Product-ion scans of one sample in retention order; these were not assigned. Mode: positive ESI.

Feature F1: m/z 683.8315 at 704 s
strong (>30%): 380.2451 389.2522 409.2676 438.2885 447.2941 467.3095 505.3336 563.3763 621.4176 679.4591

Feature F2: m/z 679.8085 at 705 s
strong (>30%): 380.2470 389.2498 409.2643 438.2888 447.2934 467.3111 496.3308 505.3369 563.3770 621.4208

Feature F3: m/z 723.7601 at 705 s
strong (>30%): 667.4530 667.7902 668.1250 685.4368 686.4402
medium (5-30%): 668.4545 668.7897 687.4493

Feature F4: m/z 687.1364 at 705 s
strong (>30%): 687.1362
medium (5-30%): 409.2677 438.2900 467.3087 685.4374
weak (<5%): 389.2500 447.2943 505.3341 621.4197 679.4619

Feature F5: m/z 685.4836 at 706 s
strong (>30%): 389.2509 409.2679 438.2875 447.2942 467.3094 496.3312 505.3370 563.3798 621.4182 679.4615

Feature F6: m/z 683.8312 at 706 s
strong (>30%): 389.2515 409.2675 438.2873 447.2943 467.3098 496.3304 505.3349 563.3771 621.4178 679.4622

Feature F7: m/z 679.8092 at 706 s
strong (>30%): 438.2886 447.2932 467.3085 495.2681 496.3303 505.3375 551.3301 607.3932 621.4165 663.4531

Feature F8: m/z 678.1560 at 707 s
strong (>30%): 380.2450 389.2520 409.2666 438.2888 447.2939 467.3090 495.2658 551.3290 607.3905 663.4545

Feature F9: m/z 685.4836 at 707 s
strong (>30%): 389.2521 409.2676 438.2881 447.2938 467.3102 496.3301 505.3357 563.3774 621.4194 679.4612

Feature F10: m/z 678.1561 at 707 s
strong (>30%): 380.2450 389.2514 409.2669 438.2874 447.2936 467.3076 495.2683 496.3310 551.3287 607.3920

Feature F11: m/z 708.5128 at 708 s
strong (>30%): 495.2676 551.3314 607.3926 663.4551 686.8017 687.1364 687.4709
medium (5-30%): 608.3939 664.4597 687.8051

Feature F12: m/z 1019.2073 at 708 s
strong (>30%): 1019.2101
medium (5-30%): 737.5040
weak (<5%): 186.1244 505.3337 563.3780 621.4182 679.4600 795.5429 853.5876 1016.7314

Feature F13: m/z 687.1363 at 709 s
strong (>30%): 687.1364
weak (<5%): 409.2675 438.2883 447.2929 467.3086 496.3293 505.3356 621.4190 679.4614 685.4368

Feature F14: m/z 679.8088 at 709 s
strong (>30%): 380.2463 389.2514 409.2672 438.2879 447.2939 467.3101 496.3301 505.3361 563.3765 621.4189

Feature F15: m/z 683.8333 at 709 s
strong (>30%): 389.2514 409.2673 438.2880 447.2929 467.3091 496.3300 505.3351 563.3778 621.4189 679.4616

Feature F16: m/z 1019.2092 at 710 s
strong (>30%): 1019.2099
medium (5-30%): 679.4595 737.5065 795.5477
weak (<5%): 186.1234 505.3382 563.3772 621.4202 853.5906 1016.7310

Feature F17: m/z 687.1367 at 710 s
strong (>30%): 687.1365
weak (<5%): 409.2678 438.2888 447.2936 467.3088 496.3303 505.3354 563.3785 621.4191 679.4619

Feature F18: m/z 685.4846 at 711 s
strong (>30%): 389.2519 409.2673 438.2888 447.2936 467.3095 496.3301 505.3362 563.3775 621.4192 679.4614

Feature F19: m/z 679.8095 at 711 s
strong (>30%): 380.2462 389.2515 409.2668 438.2877 447.2938 467.3083 496.3301 505.3348 563.3775 621.4183

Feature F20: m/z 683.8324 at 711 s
strong (>30%): 389.2519 409.2676 438.2879 447.2932 467.3084 496.3305 505.3357 563.3768 621.4199 679.4615

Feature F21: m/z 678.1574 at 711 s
strong (>30%): 380.2464 389.2514 409.2675 438.2885 447.2919 467.3098 467.8109 496.3294 505.3358 525.3507

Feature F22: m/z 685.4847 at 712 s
strong (>30%): 389.2517 409.2667 438.2881 447.2935 467.3087 496.3299 505.3356 563.3768 621.4193 679.4603

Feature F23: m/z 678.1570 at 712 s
strong (>30%): 380.2459 389.2513 409.2675 438.2871 447.2938 467.3091 496.3291 505.3348 525.3516 563.3782

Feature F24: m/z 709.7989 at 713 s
strong (>30%): 686.8025 687.1368 687.4709 687.8048
medium (5-30%): 688.1396 688.4714

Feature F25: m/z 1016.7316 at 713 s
strong (>30%): 117.0911 447.2943 505.3361 563.3768 621.4188 679.4612 737.5038 795.5452 853.5884 1016.7318

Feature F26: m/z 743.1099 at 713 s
strong (>30%): 686.8018 687.1364 687.4698
medium (5-30%): 599.5035 600.5072 687.8042 688.1382

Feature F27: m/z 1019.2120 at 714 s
strong (>30%): 1019.2102
medium (5-30%): 737.5027
weak (<5%): 186.1244 505.3370 563.3781 621.4207 679.4614 795.5466 853.5856 1016.7332

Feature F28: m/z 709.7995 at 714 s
strong (>30%): 686.8014 687.1357 687.4705
medium (5-30%): 687.8055 688.1398 706.8185
weak (<5%): 706.4807

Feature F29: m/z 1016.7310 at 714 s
strong (>30%): 175.1322 505.3353 563.3801 621.4182 679.4612 737.5044 795.5463 853.5893 911.6290 1016.7325

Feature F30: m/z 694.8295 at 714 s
strong (>30%): 447.2932 621.4199 679.4640 692.1266 692.4600 692.7946 693.1321
medium (5-30%): 389.2509 505.3321 563.3762

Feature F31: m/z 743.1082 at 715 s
strong (>30%): 686.8019 687.1380 687.4702
medium (5-30%): 599.5052 600.5111 687.8058 688.1407

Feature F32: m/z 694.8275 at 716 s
strong (>30%): 621.4153 679.4595 692.1243 692.4616 692.7938 693.1323
medium (5-30%): 117.0912 389.2508 447.2892 505.3328

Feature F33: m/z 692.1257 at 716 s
strong (>30%): 688.1382 688.4745 688.8068
medium (5-30%): 505.3401 621.4207 679.4647 687.4673 687.8073 689.1414 692.1263

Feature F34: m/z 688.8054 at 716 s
strong (>30%): 686.8018 687.1365

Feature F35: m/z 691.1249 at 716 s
strong (>30%): 687.4706 687.8057 688.1395
medium (5-30%): 687.1365 688.4734
weak (<5%): 688.8077

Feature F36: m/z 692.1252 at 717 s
strong (>30%): 688.4732 688.8096
medium (5-30%): 447.2919 563.3797 621.4188 679.4597 687.8058 688.1430 689.1398 692.1253

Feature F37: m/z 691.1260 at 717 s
strong (>30%): 687.4706 687.8049 688.1393
medium (5-30%): 687.1371 688.4734

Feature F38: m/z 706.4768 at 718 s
strong (>30%): 686.8010 687.1369 687.4673 687.8051 706.4819
medium (5-30%): 438.2869 447.2948 467.3093 621.4205 688.1407

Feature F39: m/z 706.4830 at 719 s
strong (>30%): 686.8010 687.1370 706.4836
medium (5-30%): 389.2520 409.2695 438.2908 467.3065 496.3279 687.4713 687.8054

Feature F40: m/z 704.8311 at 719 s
strong (>30%): 438.2891 467.3109 686.8010 687.1376 687.4729
medium (5-30%): 409.2687 447.2960 505.3363 621.4159 679.4598

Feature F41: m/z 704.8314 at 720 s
strong (>30%): 380.2470 409.2670 438.2883 447.2923 467.3082 496.3327 641.5148 686.8041 687.1371 687.4742

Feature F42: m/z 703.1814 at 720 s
strong (>30%): 117.0911 389.2515 409.2670 438.2882 447.2932 467.3078 496.3316 505.3359 525.3508 679.4633

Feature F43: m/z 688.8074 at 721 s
strong (>30%): 686.8017 687.1364

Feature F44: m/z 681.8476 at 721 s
strong (>30%): 380.2462 389.2503 409.2671 438.2888 447.2938 467.3087 496.3309 505.3346 621.4193 679.4604

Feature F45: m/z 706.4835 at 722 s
strong (>30%): 706.4832
medium (5-30%): 409.2669 438.2870 447.2929 467.3091 641.5118 686.8008 687.1358
weak (<5%): 621.4186 679.4621

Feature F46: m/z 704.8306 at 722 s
strong (>30%): 389.2508 409.2667 438.2883 447.2934 467.3093 496.3301 505.3340 563.3795 621.4186 679.4626

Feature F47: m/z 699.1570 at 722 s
strong (>30%): 117.0909 389.2514 409.2674 438.2886 447.2922 467.3078 496.3301 505.3389 563.3774 679.4599

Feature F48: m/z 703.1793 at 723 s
strong (>30%): 389.2534 409.2663 438.2874 447.2938 467.3085 496.3322 505.3345 563.3758 621.4203 679.4612

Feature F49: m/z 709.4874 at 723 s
strong (>30%): 706.1479 706.4830 706.8174 707.1519
medium (5-30%): 687.1348 707.4859
weak (<5%): 707.8217

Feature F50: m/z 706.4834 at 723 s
strong (>30%): 706.4835
medium (5-30%): 409.2670 438.2876 447.2944 467.3085 496.3305
weak (<5%): 380.2450 389.2520 621.4189 679.4624

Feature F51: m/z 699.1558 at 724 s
strong (>30%): 117.0906 380.2456 389.2512 409.2683 438.2887 447.2931 467.3097 496.3297 505.3352 621.4191

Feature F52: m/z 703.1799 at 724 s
strong (>30%): 380.2450 389.2512 409.2673 438.2878 447.2924 467.3090 496.3297 505.3354 621.4182 679.4610

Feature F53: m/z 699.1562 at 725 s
strong (>30%): 380.2467 389.2509 409.2669 438.2871 447.2935 467.3078 496.3312 505.3341 525.3503 679.4620

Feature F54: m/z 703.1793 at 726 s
strong (>30%): 389.2514 409.2669 438.2878 447.2942 467.3095 496.3314 505.3336 563.3769 621.4200 679.4611

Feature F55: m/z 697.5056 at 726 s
strong (>30%): 117.0910 380.2462 389.2520 409.2671 438.2881 447.2954 467.3090 496.3319 505.3365 525.3523

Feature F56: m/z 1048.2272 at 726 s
strong (>30%): 1048.2295
medium (5-30%): 563.3828 621.4164 679.4604 737.5023 795.5407 1045.7537
weak (<5%): 307.2624 853.5891 1045.2566

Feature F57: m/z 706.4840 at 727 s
strong (>30%): 706.4836
medium (5-30%): 438.2877
weak (<5%): 409.2673 447.2935 467.3094 496.3301 505.3358 525.3503 621.4189 679.4620

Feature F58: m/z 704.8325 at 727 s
strong (>30%): 389.2512 409.2677 438.2878 447.2941 467.3081 496.3312 505.3361 563.3782 621.4196 679.4613

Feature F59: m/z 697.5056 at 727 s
strong (>30%): 117.0913 175.1335 380.2472 389.2510 409.2672 438.2882 447.2921 467.3102 496.3312 505.3346

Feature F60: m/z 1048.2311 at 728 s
strong (>30%): 1048.2303
medium (5-30%): 621.4196 679.4613 737.5007 795.5455
weak (<5%): 447.2958 505.3332 563.3795 853.5873 1045.7526

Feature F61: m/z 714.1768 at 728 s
strong (>30%): 447.2932 505.3318 621.4188 642.5120 711.4702 711.8066 712.1387 712.4740
medium (5-30%): 643.5197 679.4506

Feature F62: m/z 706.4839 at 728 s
strong (>30%): 706.4838
weak (<5%): 409.2674 438.2885 447.2937 467.3091 496.3307 505.3350 525.3510 621.4199 679.4609

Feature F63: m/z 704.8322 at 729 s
strong (>30%): 409.2672 438.2881 447.2933 467.3089 496.3302 505.3371 525.3511 563.3780 621.4192 679.4619

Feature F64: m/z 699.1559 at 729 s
strong (>30%): 380.2466 389.2520 409.2671 438.2881 447.2924 467.3083 496.3306 505.3356 621.4196 679.4629

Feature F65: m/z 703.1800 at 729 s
strong (>30%): 380.2469 409.2674 438.2883 447.2931 467.3091 496.3304 505.3353 525.3505 621.4194 679.4608

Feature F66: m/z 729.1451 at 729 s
strong (>30%): 706.1482 706.4839 706.8175
medium (5-30%): 707.1544 707.4878

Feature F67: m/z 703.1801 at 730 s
strong (>30%): 389.2516 409.2673 438.2882 447.2931 467.3090 496.3300 505.3351 525.3504 621.4200 679.4609

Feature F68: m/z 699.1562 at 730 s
strong (>30%): 380.2453 389.2515 409.2670 438.2883 447.2942 467.3089 496.3292 505.3362 621.4186 679.4607

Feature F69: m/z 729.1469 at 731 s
strong (>30%): 706.1485 706.4835 706.8185 707.1528
medium (5-30%): 707.4881 707.8212

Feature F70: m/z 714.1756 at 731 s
strong (>30%): 711.4726 711.8086 712.1421 712.4783
medium (5-30%): 389.2502 447.2922 505.3360 563.3789 621.4207 679.4608

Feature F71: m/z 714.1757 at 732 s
strong (>30%): 711.4741 711.8079 712.1456 712.4692
medium (5-30%): 389.2493 447.2959 505.3349 563.3792 621.4190 679.4578

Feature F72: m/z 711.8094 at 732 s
strong (>30%): 707.8208 708.1541 708.4869 711.8112
medium (5-30%): 175.1310 389.2511 447.2955 621.4140 679.4601 707.4861

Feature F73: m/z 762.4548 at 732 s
strong (>30%): 706.1491 706.4836 706.8176 707.1529
medium (5-30%): 707.4884

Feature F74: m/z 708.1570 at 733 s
strong (>30%): 706.1494 706.4839

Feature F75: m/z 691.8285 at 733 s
strong (>30%): 108.0857 117.0914 175.1325 233.1764 389.2500 447.2928 505.3375 563.3784 621.4166 679.4650

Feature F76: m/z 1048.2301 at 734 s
strong (>30%): 1048.2307
weak (<5%): 505.3351 563.3795 621.4166 679.4602 737.5026 795.5458 853.5881 911.6293 1045.7544

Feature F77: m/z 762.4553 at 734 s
strong (>30%): 706.1481 706.4835 706.8201 707.1529
medium (5-30%): 707.4885

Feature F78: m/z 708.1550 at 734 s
strong (>30%): 706.1495 706.4841

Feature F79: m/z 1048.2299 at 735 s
strong (>30%): 1048.2300
medium (5-30%): 737.5044
weak (<5%): 505.3323 563.3774 621.4201 679.4608 795.5444 853.5844 1045.2521 1045.7576

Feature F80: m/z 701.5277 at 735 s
strong (>30%): 380.2467 409.2671 438.2877 447.2934 467.3100 496.3303 505.3350 525.3511 621.4193 679.4615

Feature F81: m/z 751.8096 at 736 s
strong (>30%): 706.1481 706.4826 706.8165 707.1544
medium (5-30%): 707.4865 749.8428
weak (<5%): 725.8375 749.4988

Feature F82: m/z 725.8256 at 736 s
strong (>30%): 706.1497 706.4832 706.8177 725.8309
medium (5-30%): 707.1521 707.4862

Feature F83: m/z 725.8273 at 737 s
strong (>30%): 706.1484 706.4836 706.8184 725.8312
medium (5-30%): 707.1525 707.4886
weak (<5%): 467.3069

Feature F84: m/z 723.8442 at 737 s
strong (>30%): 706.1504 706.4839 706.8161
medium (5-30%): 409.2668 438.2857 447.2951 467.3096 496.3293 621.4221 707.1514

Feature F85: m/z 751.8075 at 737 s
strong (>30%): 706.1487 706.4830 706.8168
medium (5-30%): 707.1524 707.4873 725.8267 749.5074 749.8375
weak (<5%): 725.5048

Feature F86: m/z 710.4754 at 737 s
strong (>30%): 706.8173 707.1524 707.4862
medium (5-30%): 706.4827 707.8212

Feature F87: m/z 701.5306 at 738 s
strong (>30%): 380.2457 409.2676 438.2884 447.2940 467.3090 496.3309 505.3352 525.3508 621.4194 679.4606

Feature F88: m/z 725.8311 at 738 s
strong (>30%): 706.1492 706.4838 706.8180 725.8319
medium (5-30%): 438.2870 447.2927 467.3089 679.4619 707.1527 707.4882

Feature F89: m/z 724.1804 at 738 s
strong (>30%): 706.1494 706.4837 706.8160
medium (5-30%): 380.2469 409.2670 438.2865 467.3107 505.3362 621.4221 707.1523

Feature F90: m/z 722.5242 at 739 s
strong (>30%): 380.2466 389.2502 409.2672 438.2885 447.2937 467.3090 496.3307 505.3357 706.1509 706.4864

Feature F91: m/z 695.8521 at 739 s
strong (>30%): 117.0905 380.2469 389.2514 409.2674 438.2886 447.2925 467.3089 496.3318 505.3338 525.3486

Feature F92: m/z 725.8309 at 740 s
strong (>30%): 725.8307
medium (5-30%): 380.2458 409.2685 438.2869 467.3095 496.3305 706.1485 706.4831 706.8174 707.1511

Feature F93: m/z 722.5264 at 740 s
strong (>30%): 380.2449 409.2673 438.2897 447.2955 467.3093 496.3306 505.3356 525.3506 621.4182 679.4608

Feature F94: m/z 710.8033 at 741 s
strong (>30%): 707.1526 707.4868
medium (5-30%): 706.8192 707.8221 708.1542
weak (<5%): 706.4817

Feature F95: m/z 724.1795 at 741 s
strong (>30%): 380.2473 409.2687 438.2878 447.2930 467.3094 496.3298 525.3513 679.4597 706.1506 706.4841

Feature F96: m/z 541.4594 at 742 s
strong (>30%): 541.4592
medium (5-30%): 135.0028

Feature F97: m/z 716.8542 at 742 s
strong (>30%): 380.2451 389.2537 409.2691 438.2896 438.7908 447.2929 467.3110 496.3304 505.3348 525.3537

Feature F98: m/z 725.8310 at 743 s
strong (>30%): 725.8314
medium (5-30%): 409.2662 438.2884 467.3086 496.3303
weak (<5%): 380.2469 447.2943 525.3506 679.4599 706.1486

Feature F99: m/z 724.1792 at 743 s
strong (>30%): 389.2526 409.2675 438.2884 447.2931 467.3090 496.3292 505.3365 525.3511 621.4189 679.4607

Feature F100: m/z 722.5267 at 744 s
strong (>30%): 380.2456 409.2680 438.2881 447.2948 467.3088 496.3311 505.3356 525.3511 621.4202 679.4612

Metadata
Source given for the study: food metagenome
MS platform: maXis
Preparation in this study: Ethanol extraction of food samples; C18 reversed-phase UHPLC on a Bruker maXis Impact, positive-mode LC-MS/MS.
Run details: material: small bird diets 75; extract: ethanol; food group: Mixed_seeds; method: C18 RP-UHPLC, positive mode, maXis Impact
Data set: GFOP - Food - Plate15 grain
